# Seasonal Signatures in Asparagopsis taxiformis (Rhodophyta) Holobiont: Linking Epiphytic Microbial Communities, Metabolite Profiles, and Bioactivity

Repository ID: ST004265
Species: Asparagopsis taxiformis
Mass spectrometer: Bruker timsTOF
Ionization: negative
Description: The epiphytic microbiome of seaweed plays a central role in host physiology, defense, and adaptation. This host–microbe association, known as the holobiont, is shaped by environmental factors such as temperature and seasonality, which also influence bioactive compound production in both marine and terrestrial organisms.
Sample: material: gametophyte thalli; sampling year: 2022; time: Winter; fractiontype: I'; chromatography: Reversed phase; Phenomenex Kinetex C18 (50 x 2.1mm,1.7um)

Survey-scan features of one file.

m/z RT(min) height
390.9780 0.49 2.6e5
138.8753 0.49 2.4e5
347.0288 0.49 2.1e5
136.8776 0.49 1.7e5
436.9257 0.49 1.7e5
180.8272 0.49 1.4e5
184.8230 0.49 1.3e5
381.0058 0.49 1.2e5
223.0204 0.49 1.0e5
434.9277 0.49 8.1e4
160.9221 0.49 7.4e4
162.9202 0.49 7.1e4
647.0767 0.49 5.6e4
140.8727 0.49 5.4e4
371.0728 0.49 5.2e4
182.9502 0.49 4.5e4
645.0786 0.49 4.4e4
228.8136 0.49 4.0e4
230.8114 0.49 3.9e4
124.0075 0.49 3.7e4
152.0388 0.49 3.7e4
691.0265 0.49 3.6e4
163.8966 0.49 3.5e4
243.0991 0.49 3.5e4
165.8947 0.49 3.3e4
601.1293 0.49 3.0e4
106.9809 0.49 2.8e4
305.0236 0.49 2.6e4
351.0231 0.49 2.3e4
184.8639 0.49 2.2e4
174.9313 0.49 2.1e4
220.8785 0.49 2.1e4
206.9948 0.49 2.0e4
603.1265 0.49 2.0e4
152.9368 0.49 1.9e4
277.0064 0.49 1.9e4
693.0243 0.49 1.8e4
119.9472 0.49 1.8e4
689.0281 0.49 1.7e4
184.9473 0.49 1.6e4
373.0700 0.49 1.6e4
448.9352 0.49 1.6e4
198.8841 0.49 1.6e4
649.0743 0.49 1.6e4
138.0232 0.49 1.5e4
154.9336 0.49 1.5e4
160.9644 0.49 1.5e4
210.0080 0.49 1.5e4
311.0507 0.49 1.5e4
404.9864 0.49 1.4e4
286.8564 0.49 1.4e4
276.7997 0.49 1.3e4
211.8829 0.49 1.3e4
130.8899 0.49 1.1e4
166.0182 0.49 1.1e4
103.0038 0.49 1.1e4
316.0892 0.49 1.0e4
284.8589 0.49 9.7e3
484.9127 0.49 9.2e3
179.9558 0.49 8.6e3
587.1203 0.49 8.5e3
146.9663 0.49 8.4e3
475.0459 0.49 7.8e3
204.0005 0.49 7.8e3
102.9570 0.49 7.4e3
301.0576 0.49 7.3e3
186.8611 0.49 6.9e3
143.9915 0.49 6.3e3
149.0721 0.49 5.9e3
121.9441 0.49 5.8e3
130.0621 0.49 5.6e3
148.9044 0.49 4.6e3
122.9757 0.49 4.3e3
146.9065 0.49 4.2e3
113.0239 0.49 3.8e3
451.0019 0.49 3.4e3
217.0358 0.49 3.3e3
215.0228 0.49 3.3e3
172.8431 0.52 4.2e5
218.8313 0.52 2.2e5
170.8451 0.52 2.1e5
174.8410 0.52 2.1e5
220.8295 0.52 1.6e5
216.8331 0.52 1.3e5
579.2419 0.52 1.2e5
418.1715 0.52 1.1e5
531.2557 0.52 1.0e5
214.8352 0.52 6.5e4
507.1938 0.52 4.8e4
417.0873 0.52 4.4e4
374.2220 0.52 3.9e4
266.8178 0.52 3.3e4
128.8930 0.52 2.7e4
283.0291 0.52 2.3e4
487.3066 0.52 2.1e4
356.9878 0.52 2.0e4
499.0900 0.52 1.9e4
565.1448 0.52 1.7e4
529.1639 0.52 1.4e4
134.0473 0.52 1.3e4
646.3390 0.52 1.3e4
196.8859 0.52 1.0e4
274.8216 0.52 9.2e3
438.9900 0.52 9.2e3
453.0532 0.52 9.1e3
414.9465 0.52 9.0e3
609.0935 0.52 8.7e3
589.1934 0.52 8.5e3
267.0738 0.52 8.4e3
121.0294 0.52 8.3e3
567.1420 0.52 8.1e3
436.9920 0.52 7.6e3
581.0909 0.52 7.5e3
370.9961 0.52 6.6e3
611.1659 0.52 6.6e3
412.9487 0.52 6.5e3
368.9992 0.52 6.3e3
162.9642 0.52 6.2e3
130.0875 0.52 6.1e3
200.8823 0.52 5.5e3
379.0914 0.52 5.4e3
242.8337 0.52 5.1e3
497.0033 0.52 5.0e3
365.0325 0.52 5.0e3
520.9929 0.52 4.5e3
496.9504 0.52 3.9e3
518.9955 0.52 3.7e3
143.0352 0.52 3.4e3
304.9321 0.52 3.3e3
335.0844 0.55 1.1e5
176.9813 0.55 4.6e4
311.0403 0.55 3.9e4
477.0966 0.55 1.9e4
354.9900 0.55 1.9e4
299.0990 0.55 1.6e4
222.9289 0.55 1.5e4
393.0431 0.55 1.4e4
220.9309 0.55 1.4e4
206.9822 0.55 1.4e4
318.9936 0.55 1.3e4
287.1408 0.55 1.3e4
644.3404 0.55 1.1e4
299.0067 0.55 9.0e3
321.0687 0.55 8.3e3
236.9086 0.55 8.0e3
182.9375 0.55 7.8e3
559.0984 0.55 7.4e3
498.9997 0.55 6.8e3
364.9410 0.55 6.5e3
362.9430 0.55 6.0e3
403.0713 0.55 5.6e3
455.0510 0.55 5.5e3
340.8958 0.55 5.1e3
425.0410 0.55 4.5e3
274.9630 0.55 4.1e3
469.0314 0.55 3.8e3
463.0806 0.55 3.7e3
348.9950 0.55 3.7e3
184.9350 0.55 3.3e3
201.0258 0.58 4.3e5
343.0379 0.58 5.3e4
359.0154 0.58 3.1e4
192.9589 0.58 2.0e4
301.0269 0.58 1.7e4
143.0203 0.58 1.6e4
329.0221 0.58 9.8e3
493.0748 0.58 8.4e3
238.9065 0.58 7.2e3
351.0617 0.58 6.2e3
411.0830 0.58 6.0e3
194.9560 0.58 5.7e3
276.9827 0.58 5.7e3
134.9707 0.58 5.5e3
433.0639 0.58 3.9e3
292.9603 0.58 3.7e3
150.9483 0.58 3.6e3
269.0136 0.58 3.1e3
331.0205 0.58 3.1e3
187.0101 0.61 3.4e4
159.0152 0.61 3.0e4
157.0358 0.61 2.3e4
317.0049 0.61 9.6e3
344.9998 0.61 6.3e3
275.0756 0.61 4.7e3
220.9963 0.61 4.4e3
287.0118 0.61 4.2e3
330.0235 0.61 3.8e3
144.9995 0.61 3.3e3
115.0253 0.61 3.3e3
241.0184 0.61 3.2e3
217.0034 0.64 1.9e5
174.9927 0.64 2.9e4
202.9879 0.64 1.8e4
173.0133 0.64 7.5e3
374.9928 0.64 6.8e3
117.0044 0.64 3.4e3
132.9823 0.67 4.0e3
142.9173 0.73 3.1e3
170.9438 0.76 3.2e3
168.9467 0.76 3.1e3
